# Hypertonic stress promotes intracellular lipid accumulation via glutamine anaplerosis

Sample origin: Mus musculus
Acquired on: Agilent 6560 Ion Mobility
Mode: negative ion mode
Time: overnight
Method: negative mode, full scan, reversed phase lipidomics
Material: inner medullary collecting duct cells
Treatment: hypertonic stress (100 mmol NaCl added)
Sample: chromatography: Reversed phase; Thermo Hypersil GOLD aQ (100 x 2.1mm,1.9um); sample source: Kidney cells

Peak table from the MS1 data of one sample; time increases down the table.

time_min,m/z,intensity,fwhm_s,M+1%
5.79,525.3025,1.9e4,18,-
5.79,580.3615,1.3e4,13,40
5.79,517.3371,1.2e4,14,34
5.79,264.9905,8.6e3,18,-
5.81,512.3332,1.1e4,11,-
5.81,435.2877,9.1e3,10,-
5.83,625.3358,8.4e3,19,-
5.83,389.0079,7.9e3,34,-
5.86,415.0147,1.1e4,149,-
5.86,304.9973,8.1e3,25,-
5.88,623.4152,2.0e4,10,-
5.88,401.0103,1.0e4,24,-
5.88,285.0010,9.5e3,81,-
5.88,349.0032,8.1e3,5,-
5.89,227.2015,1.2e4,9,-
5.89,449.3118,1.0e4,9,-
5.89,299.0005,8.6e3,11,-
5.89,547.0270,8.5e3,9,-
5.89,453.0164,8.4e3,10,-
5.91,451.0167,8.0e3,5,-
5.93,355.0129,9.9e3,67,-
5.93,395.2209,8.5e3,8,-
5.93,624.4190,8.0e3,8,-
5.93,367.0113,7.7e3,8,-
5.94,319.0021,1.1e4,138,-
5.96,333.0094,9.5e3,105,-
5.96,231.0040,8.6e3,42,-
5.96,557.0264,8.1e3,56,-
5.98,618.3772,1.8e4,23,46
5.98,286.9990,9.4e3,7,-
5.98,297.0019,8.2e3,16,-
5.98,298.9935,8.0e3,6,-
5.99,365.0123,8.9e3,59,-
5.99,329.0051,8.4e3,134,-
5.99,337.0063,8.3e3,19,-
6.04,537.3200,2.5e4,13,34
6.04,453.3941,1.2e4,25,-
6.06,994.9360,1.3e4,20,-
6.06,505.3232,7.7e3,5,-
6.07,254.9872,8.8e3,43,-
